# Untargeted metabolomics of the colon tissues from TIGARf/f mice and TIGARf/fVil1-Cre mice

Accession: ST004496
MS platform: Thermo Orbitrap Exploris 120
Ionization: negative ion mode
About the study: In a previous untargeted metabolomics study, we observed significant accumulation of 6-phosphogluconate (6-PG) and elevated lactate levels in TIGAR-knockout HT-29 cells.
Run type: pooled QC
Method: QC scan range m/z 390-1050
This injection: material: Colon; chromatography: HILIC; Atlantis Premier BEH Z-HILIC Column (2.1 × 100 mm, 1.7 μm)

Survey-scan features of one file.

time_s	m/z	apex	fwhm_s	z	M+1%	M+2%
273	901.0326	1.3e4	4	-	-	-
273	980.9829	1.2e4	6	-	-	-
273	838.9568	1.2e4	3	-	-	-
273	741.0649	1.1e4	4	-	-	-
273	898.9811	1.5e4	5	-	-	-
277	1012.9593	1.9e4	4	-	-	-
277	999.0746	1.8e4	4	-	-	-
277	933.9315	1.7e4	4	-	-	-
277	906.0277	1.2e4	3	-	-	-
277	728.9384	1.2e4	35	-	-	-
277	936.0780	1.2e4	3	-	-	-
277	999.9579	1.1e4	4	-	-	-
277	914.0983	5.5e4	4	1	34	-
277	578.9832	5.4e4	4	-	-	-
277	914.9841	5.4e4	4	1	26	-
277	565.1004	5.1e4	4	1	18	-
277	647.1034	5.1e4	4	1	19	-
277	848.9553	4.6e4	4	1	24	-
277	586.9726	4.6e4	4	1	38	-
277	917.0725	4.4e4	4	1	33	-
277	753.9533	4.2e4	4	-	-	-
277	820.1128	4.2e4	3	-	-	-
277	901.2310	4.1e4	3	-	-	-
277	480.1227	3.9e4	3	-	-	-
277	538.9666	3.8e4	4	-	-	-
277	930.9578	3.6e4	4	-	-	-
277	620.9700	3.4e4	4	-	-	-
277	729.9919	3.2e4	4	-	-	-
277	684.9493	3.1e4	4	1	22	-
277	726.1323	3.1e4	4	-	-	-
277	496.9821	3.0e4	4	-	-	-
277	663.9629	3.0e4	4	-	-	-
277	743.1743	2.5e4	2	-	-	-
277	505.9644	2.5e4	4	-	-	-
277	890.0545	2.4e4	4	-	-	-
277	826.0780	2.4e4	4	1	56	-
277	726.9356	2.3e4	4	-	-	-
277	438.9970	2.3e4	3	-	-	-
277	838.0439	2.3e4	4	1	52	-
277	983.2330	2.3e4	3	-	-	-
277	538.0811	2.2e4	4	-	-	-
277	769.9265	2.1e4	4	-	-	-
277	890.9394	2.1e4	4	-	-	-
277	541.9412	2.1e4	4	-	-	-
277	754.0823	2.1e4	2	-	-	-
277	596.9740	2.1e4	3	-	-	-
277	907.1790	1.9e4	3	-	-	-
277	486.9558	1.9e4	4	-	-	-
277	499.9570	1.9e4	3	-	-	-
277	702.9727	1.8e4	4	-	-	-
277	766.0672	1.8e4	3	-	-	-
277	459.9376	1.7e4	4	-	-	-
277	589.9469	1.6e4	4	-	-	-
277	824.9116	1.5e4	4	-	-	-
277	690.9557	1.5e4	3	-	-	-
277	504.9688	1.4e4	3	-	-	-
277	742.9092	1.4e4	3	-	-	-
277	540.9645	1.4e4	4	-	-	-
277	811.9102	1.4e4	4	-	-	-
277	838.9297	1.4e4	3	-	-	-
277	811.1080	1.4e4	4	-	-	-
277	518.9629	1.3e4	3	-	-	-
277	864.9272	1.3e4	3	-	-	-
277	423.9610	1.3e4	3	-	-	-
277	720.1149	1.3e4	3	-	-	-
277	824.0246	1.2e4	3	-	-	-
277	636.9428	1.2e4	2	-	-	-
277	705.9468	1.2e4	3	-	-	-
277	742.0980	1.2e4	3	-	-	-
277	666.9933	1.2e4	3	-	-	-
277	729.9079	1.1e4	3	-	-	-
277	993.0576	1.1e4	3	-	-	-
277	732.0820	1.1e4	2	-	-	-
277	782.9252	1.1e4	4	-	-	-
277	478.9454	1.1e4	3	-	-	-
277	663.0744	1.1e4	3	-	-	-
278	401.9789	5.7e4	4	-	-	-
278	784.1493	5.6e4	4	1	31	-
278	835.0699	5.6e4	4	1	37	-
278	750.0928	5.3e4	4	1	33	-
278	420.9863	5.3e4	4	-	-	-
278	727.0176	5.2e4	4	1	16	16
278	819.2283	5.1e4	3	-	-	-
278	766.9524	4.9e4	4	1	18	14
278	822.2025	4.9e4	3	-	-	-
278	574.1049	4.8e4	3	-	-	-
278	660.9877	4.7e4	4	-	-	-
278	655.2225	4.3e4	3	-	-	-
278	741.0853	4.2e4	3	-	-	-
278	398.1190	4.2e4	3	-	-	-
278	835.9559	4.2e4	4	-	-	-
278	659.0836	4.2e4	3	-	-	-
278	925.1924	4.1e4	3	1	42	-
278	904.2050	4.0e4	3	-	-	-
278	848.0695	3.8e4	4	1	25	-
278	456.9629	3.7e4	4	-	-	-
278	532.0955	3.6e4	2	-	-	-
278	1010.1680	3.3e4	3	1	42	-
278	584.9922	3.2e4	4	-	-	-
278	671.9511	2.9e4	4	-	-	-
278	713.1808	2.9e4	3	-	-	-
278	930.0709	2.9e4	4	1	25	-
278	581.9594	2.8e4	4	-	-	-
278	851.0429	2.8e4	4	-	-	-
278	823.0873	2.8e4	3	-	-	-
278	808.0517	2.7e4	4	-	-	-
278	851.9288	2.7e4	4	-	-	-
278	808.9377	2.7e4	4	-	-	-
278	908.0819	2.7e4	4	-	-	-
278	1008.0801	2.6e4	3	-	-	-
278	926.0775	2.6e4	3	-	-	-
278	568.9569	2.5e4	3	-	-	-
278	1023.1684	2.4e4	2	-	-	-
278	753.0675	2.3e4	4	-	-	-
278	986.2083	2.3e4	2	-	-	-
278	825.1768	2.3e4	2	-	-	-
278	677.2042	2.2e4	2	-	-	-
278	893.0280	2.2e4	4	-	-	-
278	933.0449	2.2e4	4	-	-	-
278	620.0843	2.1e4	4	-	-	-
278	996.1005	2.1e4	4	-	-	-
278	595.2014	2.1e4	2	-	-	-
278	808.1336	2.0e4	4	-	-	-
278	729.1067	2.0e4	4	-	-	-
278	798.1572	2.0e4	2	-	-	-
278	990.0843	1.9e4	4	-	-	-
278	668.0904	1.9e4	3	-	-	-
278	623.9447	1.9e4	4	-	-	-
278	877.1866	1.8e4	2	-	-	-
278	795.1831	1.8e4	2	-	-	-
278	811.0254	1.8e4	5	-	-	-
278	716.1539	1.8e4	2	-	-	-
278	841.2097	1.7e4	2	-	-	-
278	638.1115	1.7e4	3	-	-	-
278	623.0588	1.7e4	3	-	-	-
278	660.1009	1.6e4	3	-	-	-
278	1012.0707	1.6e4	3	-	-	-
278	602.9456	1.6e4	3	-	-	-
278	541.0564	1.5e4	3	-	-	-
278	806.1327	1.5e4	4	-	-	-
278	578.0997	1.5e4	3	-	-	-
278	1011.0545	1.5e4	2	-	-	-
278	450.9774	1.4e4	4	-	-	-
278	460.9791	1.4e4	3	-	-	-
278	678.9765	1.4e4	3	-	-	-
278	542.9832	1.4e4	3	-	-	-
278	614.0975	1.3e4	2	-	-	-
278	829.0512	1.3e4	3	-	-	-
278	568.0755	1.3e4	3	-	-	-
278	414.9677	1.3e4	4	-	-	-
278	554.9413	1.3e4	3	-	-	-
278	745.9656	1.2e4	3	-	-	-
278	756.9287	1.2e4	4	-	-	-
278	905.0881	1.2e4	2	-	-	-
278	1002.1805	1.2e4	2	-	-	-
278	936.0199	1.2e4	3	-	-	-
278	458.9600	1.2e4	3	-	-	-
278	769.0399	1.1e4	3	-	-	-
278	622.9679	1.1e4	3	-	-	-
278	996.9863	3.1e4	5	1	27	-
278	917.9592	2.5e4	4	-	-	-
278	920.0470	2.3e4	4	1	41	-
278	687.9241	1.7e4	3	-	-	-
278	650.0786	1.6e4	4	-	-	-
278	906.9139	1.4e4	4	-	-	-
278	911.0566	1.3e4	3	-	-	-
278	810.9382	1.3e4	10	-	-	-
278	972.0566	1.3e4	4	-	-	-
278	854.0192	1.1e4	3	-	-	-
278	726.0486	1.1e4	3	-	-	-
282	784.0203	2.0e4	5	-	-	-
282	702.0175	2.0e4	6	-	-	-
282	710.9361	1.3e4	38	-	-	-
282	786.9930	1.1e4	4	-	-	-
282	678.0559	1.6e4	6	-	-	-
282	966.9622	1.1e4	23	-	-	-
283	596.0531	1.9e4	8	-	-	-
283	522.9498	1.1e4	23	-	-	-
283	866.0222	1.3e4	6	-	-	-
283	852.9584	1.3e4	4	-	-	-
284	842.9283	1.5e4	39	-	-	-
284	879.9524	1.2e4	38	-	-	-
284	884.9575	1.2e4	24	-	-	-
284	823.9766	5.2e4	39	-	-	-
284	717.9283	4.0e4	39	-	-	-
284	985.0083	3.9e4	38	-	-	-
284	799.9310	3.0e4	37	-	-	-
284	881.9352	2.1e4	23	-	-	-
284	815.9066	2.0e4	24	-	-	-
284	976.9393	1.7e4	38	1	33	-
284	897.9104	1.7e4	24	-	-	-
284	863.9696	1.4e4	37	-	-	-
284	929.9425	1.3e4	42	-	-	-
284	693.9687	1.3e4	38	-	-	-
284	1027.9175	1.1e4	9	-	-	-
285	839.9525	3.3e4	39	-	-	-
285	905.9789	3.1e4	38	1	18	-
285	921.9544	2.5e4	24	-	-	-
285	733.9032	2.5e4	38	-	-	-
285	1024.9417	2.3e4	30	1	33	-
285	1003.9561	1.7e4	24	-	-	-
285	719.9271	1.5e4	24	-	-	-
285	880.9575	1.4e4	24	-	-	-
285	847.9394	1.3e4	42	-	-	-
285	833.9314	1.3e4	21	-	-	-
285	958.9729	1.2e4	31	-	-	-
285	937.9282	1.1e4	29	1	70	-
285	966.9053	1.1e4	21	-	-	-
285	963.9391	1.1e4	32	-	-	-
285	699.9632	2.3e4	38	-	-	-
285	711.9103	1.4e4	37	-	-	-
285	945.9126	1.1e4	39	-	-	-
286	688.9478	2.5e4	39	-	-	-
286	1000.9002	1.3e4	24	-	-	-
286	829.9269	1.1e4	37	-	-	-
286	814.9301	1.6e4	24	-	-	-
287	918.9808	5.0e4	39	-	-	-
287	662.9457	4.7e4	38	1	14	-
287	798.9552	2.3e4	38	-	-	-
287	650.9271	1.8e4	38	-	-	-
287	692.9073	1.4e4	24	-	-	-
287	736.8793	1.3e4	24	-	-	-
287	471.9194	1.2e4	38	-	-	-
287	641.9590	1.2e4	38	-	-	-
287	402.9734	1.1e4	37	-	-	-
287	878.9619	3.8e4	25	-	-	-
287	529.9624	2.6e4	39	-	-	-
287	884.9057	1.3e4	33	-	-	-
287	449.9558	1.2e4	23	-	-	-
288	912.9639	2.7e4	38	-	-	-
288	580.9428	2.7e4	39	-	-	-
288	690.9112	2.2e4	24	-	-	-
288	756.9788	1.2e4	38	-	-	-
288	774.9115	1.1e4	23	-	-	-
288	667.9574	1.1e4	37	-	-	-
288	678.9207	2.8e4	38	-	-	-
288	820.9298	1.5e4	24	-	-	-
288	716.0415	1.5e4	38	-	-	-
288	747.9242	1.3e4	38	-	-	-
288	855.9256	1.2e4	36	-	-	-
288	706.8844	1.2e4	25	-	-	-
288	629.9081	1.1e4	36	-	-	-
289	638.9006	1.9e4	38	-	-	-
289	654.9578	1.7e4	39	-	-	-
289	642.9091	1.2e4	38	-	-	-
290	730.9305	4.6e4	39	-	-	-
290	732.9272	1.9e4	25	-	-	-
290	987.9822	1.7e4	24	-	-	-
290	569.8978	1.3e4	38	-	-	-
290	609.9159	1.2e4	38	-	-	-
290	824.9840	1.2e4	37	-	-	-
290	691.9213	2.0e4	38	-	-	-
290	417.5706	2.0e4	4	-	-	-
290	773.9253	1.6e4	38	-	-	-
290	854.9187	1.5e4	22	-	-	-
291	593.9423	4.1e4	39	-	-	-
291	556.9813	3.3e4	39	-	-	-
291	474.9780	2.9e4	39	-	-	-
291	596.9166	1.8e4	38	-	-	-
291	720.9031	1.7e4	38	-	-	-
291	674.9731	1.4e4	38	-	-	-
291	908.9569	1.4e4	44	-	-	-
291	919.9849	1.3e4	35	-	-	-
291	792.9380	1.1e4	24	-	-	-
291	635.9259	4.5e4	39	-	-	-
291	638.9840	3.5e4	39	-	-	-
291	708.9370	3.5e4	38	-	-	-
291	876.9684	2.4e4	25	-	-	-
291	852.9527	1.9e4	39	-	-	-
291	832.9613	1.4e4	36	-	-	-
291	391.0036	1.3e4	38	-	-	-
291	793.9164	1.2e4	23	-	-	-
291	1011.9433	1.2e4	42	-	-	-
291	654.8756	1.1e4	38	-	-	-
292	796.9586	5.8e4	38	-	-	-
292	826.9519	2.2e4	39	-	-	-
292	624.9648	1.8e4	34	-	-	-
292	637.9247	1.6e4	38	-	-	-
292	602.9729	1.4e4	25	-	-	-
292	1018.9265	1.4e4	38	-	-	-
292	890.9129	1.2e4	37	-	-	-
292	542.9613	1.1e4	38	-	-	-
292	693.8842	1.1e4	24	-	-	-
292	477.9526	1.1e4	37	-	-	-
292	894.9379	2.6e4	25	1	29	-
292	709.0210	2.5e4	24	-	-	-
292	872.9467	2.5e4	38	-	-	-
292	960.9640	2.3e4	24	-	-	-
292	627.9392	1.7e4	34	-	-	-
292	520.9678	1.3e4	32	-	-	-
292	950.9288	1.3e4	37	-	-	-
292	981.9649	1.2e4	23	-	-	-
292	970.9272	1.1e4	38	-	-	-
293	665.9209	1.7e4	38	-	-	-
293	724.9129	1.6e4	38	-	-	-
293	751.9273	1.6e4	37	-	-	-
293	668.9517	1.6e4	37	-	-	-
293	778.9348	1.5e4	39	-	-	-
293	524.9957	1.5e4	39	-	-	-
293	738.9274	1.4e4	39	-	-	-
293	797.9426	1.3e4	24	-	-	-
293	806.9171	1.5e4	23	-	-	-
293	918.9009	1.2e4	24	-	-	-
293	688.9154	1.2e4	35	-	-	-
293	836.8962	1.2e4	21	-	-	-
294	812.9344	3.5e4	38	1	18	-
294	978.9917	2.9e4	38	-	-	-
294	511.9959	2.4e4	39	-	-	-
294	802.9054	1.5e4	35	-	-	-
294	572.9548	1.3e4	38	-	-	-
294	650.0140	1.3e4	38	1	43	-
294	586.9465	1.2e4	37	-	-	-
294	613.9635	1.1e4	34	-	-	-
294	778.9926	4.3e4	38	-	-	-
294	790.9429	2.9e4	38	-	-	-
294	633.9594	1.3e4	25	-	-	-
294	614.9404	1.3e4	37	-	-	-
295	744.9486	3.8e4	39	1	16	-
295	614.9859	3.7e4	39	-	-	-
295	716.9527	3.0e4	39	-	-	-
295	781.9667	1.9e4	25	-	-	-
295	617.9603	1.8e4	37	-	-	-
295	546.0185	1.3e4	39	-	-	-
295	788.8880	1.3e4	23	1	49	75
295	726.9089	1.1e4	23	-	-	-
295	749.9608	1.1e4	38	-	-	-
295	760.9246	2.1e4	39	-	-	-
296	584.9491	1.9e4	38	-	-	-
296	511.9387	1.6e4	39	-	-	-
296	746.9050	1.2e4	24	-	-	-
297	733.9862	2.8e4	38	-	-	-
297	544.9325	1.3e4	38	-	-	-
297	715.9360	1.3e4	36	-	-	-
297	896.9301	1.1e4	24	-	-	-
298	498.9393	1.4e4	38	-	-	-
298	594.0621	4.7e4	3	-	-	-
298	676.0649	2.1e4	3	-	-	-
298	429.9929	1.9e4	39	-	-	-
298	808.9117	1.2e4	36	-	-	-
298	635.0032	1.1e4	37	-	-	-
299	718.0130	2.7e4	40	-	-	-
299	758.0677	2.0e4	3	-	-	-
299	840.0708	1.4e4	3	-	-	-
299	413.9613	4.5e4	40	-	-	-
300	651.9839	4.5e4	39	-	-	-
300	591.0246	3.8e4	39	-	-	-
300	712.9634	3.6e4	39	-	-	-
300	438.9667	2.3e4	39	-	-	-
300	487.9772	1.8e4	40	-	-	-
300	1002.9503	1.7e4	38	-	-	-
300	888.9220	1.4e4	38	-	-	-
300	571.9518	1.3e4	37	-	-	-
300	717.0050	1.3e4	37	-	-	-
300	896.9877	4.8e4	38	-	-	-
300	495.9647	4.1e4	40	-	-	-
300	611.9652	3.1e4	39	-	-	-
300	794.9664	3.1e4	38	-	-	-
300	629.9927	3.1e4	24	-	-	-
300	653.9543	2.8e4	39	-	-	-
300	464.0154	1.8e4	41	-	-	-
300	942.9996	1.3e4	36	-	-	-
300	914.9661	1.3e4	33	-	-	-
300	711.9959	1.1e4	23	-	-	-
301	954.9501	1.7e4	37	-	-	-
301	709.9421	1.3e4	25	-	-	-
301	395.9491	1.2e4	38	-	-	-
303	706.0671	5.6e4	3	-	-	-
303	502.9894	5.6e4	3	-	-	-
303	894.0338	5.2e4	3	1	28	-
303	420.9863	5.1e4	3	-	-	-
303	400.0361	4.0e4	3	-	-	-
303	584.9920	3.9e4	3	-	-	-
303	828.0027	3.9e4	3	-	-	-
303	910.0065	3.8e4	3	-	-	-
303	730.0279	3.4e4	3	-	-	-
303	545.0360	3.4e4	3	-	-	-
303	976.0366	3.3e4	3	-	-	-
303	788.0696	2.9e4	3	-	-	-
303	709.0426	2.7e4	2	-	-	-
303	505.9642	2.7e4	3	-	-	-
303	463.0318	2.6e4	3	-	-	-
303	992.0093	2.5e4	3	-	-	-
303	745.9997	2.3e4	2	-	-	-
303	640.0372	2.2e4	3	-	-	-
303	423.9606	2.1e4	3	-	-	-
303	587.9678	2.1e4	3	-	-	-
303	787.9874	2.1e4	3	-	-	-
303	869.9894	2.0e4	3	-	-	-
303	558.0320	1.9e4	3	-	-	-
303	600.0195	1.9e4	3	-	-	-
303	791.0437	1.8e4	3	-	-	-
303	496.9724	1.8e4	3	-	-	-
303	518.0164	1.6e4	3	-	-	-
303	727.0170	1.5e4	3	-	-	-
303	885.9615	1.5e4	3	-	-	-
303	645.0172	1.5e4	2	-	-	-
303	854.9666	1.4e4	3	-	-	-
303	951.9919	1.4e4	2	-	-	-
303	803.9588	1.4e4	3	-	-	-
303	682.0226	1.4e4	2	-	-	-
